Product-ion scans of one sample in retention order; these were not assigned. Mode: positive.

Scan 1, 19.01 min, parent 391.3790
167.0800:999 148.8680:835 71.9990:705 72.9380:500 58.0630:134 58.9131:125

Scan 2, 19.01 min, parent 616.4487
142.0480:999 88.0961:587 153.0230:474 363.1201:369 284.7190:341 216.0611:330 226.1671:326 545.0771:322 123.0181:305 453.4420:300 184.1201:201 469.3880:193 485.2131:188 341.3570:165 184.9431:157 95.0470:153 336.2040:127 384.7270:125 426.7851:112 426.3320:107 285.2480:102 83.9410:102

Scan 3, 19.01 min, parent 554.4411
355.3451:999 354.3340:500 414.3370:230 123.0790:221 443.2420:173 499.2770:98 297.2560:94 298.2300:92 441.3100:86 537.4011:62 124.0321:56 381.4370:54 437.3610:49 81.0710:41 355.9890:37 83.0641:33 519.4650:32 497.2540:32 97.1111:29 293.1690:28 314.2260:27 95.0910:26

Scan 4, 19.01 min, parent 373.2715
287.0970:999 91.0421:619 73.0431:601 355.2050:503 317.0641:464 357.1170:396 284.8620:376 301.1820:347 149.0330:308 151.0220:253 177.2220:240 111.0900:207 337.2740:191 160.9890:187 135.1320:176 56.9020:174 271.1111:172 173.0550:172 121.0250:170 119.0261:167 71.0610:160 95.1071:158

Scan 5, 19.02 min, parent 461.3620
200.1431:999 199.1241:803 383.2631:700 443.4181:571 201.1921:506 148.9850:441 227.0280:436 81.0210:429 187.0340:354 95.0810:327 123.0171:306 241.0870:300 300.9471:280 71.0760:276 405.1230:275 167.0360:267 401.2620:246 225.1200:242 83.0550:232 85.1211:232 137.1170:230 68.9710:224

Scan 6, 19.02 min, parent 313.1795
91.0070:999 148.9711:444 56.9160:117 225.0230:44 257.0960:40 99.0660:38

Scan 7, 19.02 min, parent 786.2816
184.0661:999 309.2661:764 140.1600:497 308.2810:428 264.2850:203 265.2241:184 185.0690:159 95.1001:145 140.9390:110 291.2010:109 81.0280:94 290.2281:79 96.1261:69 169.1420:65 164.8370:56 120.9930:48 83.0430:47 283.1701:41 125.0340:41 182.1620:39 71.1030:35 729.1570:34

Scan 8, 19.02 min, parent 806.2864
183.9820:999 95.0980:345 490.0331:341 771.1890:309 81.0280:279 83.0540:230 109.0571:191 267.2720:191 491.0051:183 624.6260:178 416.2591:174 789.4070:168 185.0090:162 97.1251:159 128.0800:150 293.1690:130 414.2940:121 589.0510:119 533.9470:119 111.0690:118 112.0890:94 96.0730:93

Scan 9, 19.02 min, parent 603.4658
184.0710:999 104.0240:809 322.1470:732 321.2480:721 340.2020:559 339.2160:449 586.5460:309 313.2900:259 324.1671:144 441.3200:122 86.0850:117 71.0020:110 95.0601:109 487.2460:104 339.7140:102 569.6401:99 202.1350:94 323.3320:94 460.1570:82 586.2141:81 214.1771:79 246.2761:79

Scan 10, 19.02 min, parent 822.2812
184.0190:999 567.8990:517 568.3360:259 86.0571:104 95.0281:95 81.0370:68 459.2561:64 308.2961:55 104.0870:53 305.2180:48 489.9661:47 639.7590:46 126.0551:41 804.7790:34 123.1380:32 142.1251:32 97.0460:30 70.9800:29 437.1470:28 559.2960:28 621.3690:27 559.9731:27

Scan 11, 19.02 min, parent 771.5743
413.2970:999 184.0150:608 414.2850:141 81.0740:120 381.3021:107 95.1260:101 97.1150:90 83.0851:83 301.0610:80 340.3210:77 490.0961:64 588.9460:64 415.2100:62 753.4610:61 293.3081:51 633.3881:49 184.9760:47 109.0520:46 86.0221:45 736.2450:45 489.2470:44 98.0950:41

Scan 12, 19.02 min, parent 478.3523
339.2420:999 88.0530:703 337.2330:579 184.9540:542 188.9590:513 89.0991:357 90.0990:296 203.0140:280 171.0260:270 199.0330:236 223.0860:215 297.1610:208 184.1010:182 239.0790:161 241.1120:150 335.1200:137 357.1790:130 174.8521:129 240.2240:120 242.1630:119 213.0201:111 201.2140:104

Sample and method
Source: Homo sapiens
Mass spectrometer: Orbitrap Eclipse
Preparation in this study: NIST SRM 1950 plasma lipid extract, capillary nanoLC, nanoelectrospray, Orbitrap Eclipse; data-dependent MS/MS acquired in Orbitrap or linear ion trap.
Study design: Lipidomics of NIST SRM 1950 reference plasma was used to test a capillary LC/nanoelectrospray method on an Orbitrap Tribrid instrument. MS/MS acquisition in the Orbitrap analyzer was compared with acquisition in the quadrupole linear ion trap (QLT), each in triplicate.
Material: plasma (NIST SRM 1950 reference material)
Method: MS/MS in quadrupole linear ion trap
Dataset: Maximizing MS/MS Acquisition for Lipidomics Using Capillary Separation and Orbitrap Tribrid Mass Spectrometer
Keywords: lipidomics, nanoLC, tribrid instrument
Repository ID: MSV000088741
